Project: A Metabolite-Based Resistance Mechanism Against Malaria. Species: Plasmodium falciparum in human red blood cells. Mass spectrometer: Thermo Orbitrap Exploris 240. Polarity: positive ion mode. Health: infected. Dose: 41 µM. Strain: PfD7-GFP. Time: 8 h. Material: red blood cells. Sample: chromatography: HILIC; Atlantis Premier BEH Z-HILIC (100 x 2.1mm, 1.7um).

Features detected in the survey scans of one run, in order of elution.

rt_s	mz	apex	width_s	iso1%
456	60.3037	1.1e5	5	-
456	428.8184	8.2e4	5	-
456	606.1924	7.1e4	6	27
456	512.7795	6.9e4	5	-
456	596.7407	5.8e4	5	-
456	262.8939	5.5e4	5	-
457	114.8925	6.7e4	20	-
458	122.9202	7.0e4	18	-
459	300.0837	2.4e5	5	-
459	290.8354	1.8e5	6	-
459	292.8548	5.3e4	12	-
460	206.8784	9.7e4	12	-
461	230.0784	2.6e5	5	-
462	337.0556	5.3e5	5	-
462	299.0998	4.6e5	4	-
462	293.8482	4.3e5	11	-
462	375.0114	3.4e5	4	-
462	461.7705	2.7e5	9	-
462	458.9726	2.1e5	5	-
462	711.6557	2.0e5	9	-
462	280.8179	1.9e5	19	-
462	126.9205	1.9e5	11	-
462	208.8897	1.7e5	11	-
462	542.9336	1.4e5	4	-
462	182.0574	1.3e5	5	-
462	339.0536	1.1e5	3	-
462	144.1016	1.1e5	5	-
462	209.8868	9.7e4	8	-
462	292.8337	9.0e4	9	-
462	377.0094	8.8e4	4	-
462	360.8321	6.3e4	28	-
462	547.7298	5.7e4	10	-
463	630.6872	4.6e5	10	11
463	87.0438	2.4e5	4	-
463	86.0598	2.2e5	4	-
463	837.5931	2.0e5	12	65
463	882.5716	1.8e5	9	12
463	797.6138	1.3e5	8	-
463	214.0835	1.2e5	5	-
463	206.8906	1.2e5	13	-
463	716.6476	8.5e4	8	-
463	548.7239	7.8e4	10	-
463	880.0744	6.8e4	7	63
463	740.3476	6.6e4	6	39
464	878.5745	5.3e5	9	40
464	378.8039	3.2e5	10	-
464	798.6098	2.8e5	9	11
464	881.5737	1.3e5	11	-
464	60.5257	1.2e5	9	-
464	836.5940	1.2e5	12	-
464	448.7403	8.8e4	15	-
464	450.7380	5.4e4	19	-
465	274.8729	4.2e5	32	-
465	60.3037	3.0e5	9	-
465	69.6328	1.1e5	8	-
465	282.8155	1.1e5	19	-
465	72.7121	9.2e4	10	-
465	838.0944	6.4e4	5	77
465	532.7013	6.3e4	13	-
465	296.8409	6.2e4	10	-
465	69.8548	6.0e4	7	-
465	364.7790	5.8e4	9	-
466	210.8817	3.5e5	11	-
466	166.9504	1.3e5	13	-
466	276.8709	1.1e5	31	-
466	632.6859	8.0e4	9	-
466	753.6321	7.8e4	8	58
466	444.7931	7.6e4	29	-
466	503.3334	6.4e4	23	-
466	752.6329	5.7e4	7	-
468	146.1649	3.7e5	4	-
468	190.9116	1.1e5	37	-
469	271.8526	5.3e4	36	-
470	526.7563	1.7e5	27	8
470	610.7173	1.1e5	18	-
470	694.6786	9.7e4	7	-
470	355.8136	8.5e4	32	-
470	289.1407	6.3e4	19	18
470	612.7153	6.0e4	13	-
471	132.1016	4.4e5	59	-
471	442.7952	1.9e5	28	-
471	358.8340	1.8e5	29	-
471	177.1311	1.2e5	13	-
471	354.8158	6.7e4	32	-
472	270.8547	6.0e4	41	-
473	200.0680	2.5e5	6	7
473	156.0419	1.1e5	25	-
473	315.1563	6.0e4	29	-
474	233.0782	3.7e5	24	9
474	256.0811	1.3e5	8	11
474	266.1513	6.8e4	28	-
474	202.1434	5.9e4	12	-
474	294.0370	5.4e4	11	-
475	182.0574	1.7e5	9	-
475	210.0887	6.2e4	28	-
475	510.7825	5.4e4	14	-
476	426.8214	6.0e4	15	-
477	195.1226	1.6e5	9	-
478	194.1172	5.3e5	24	-
478	368.2191	1.8e5	30	23
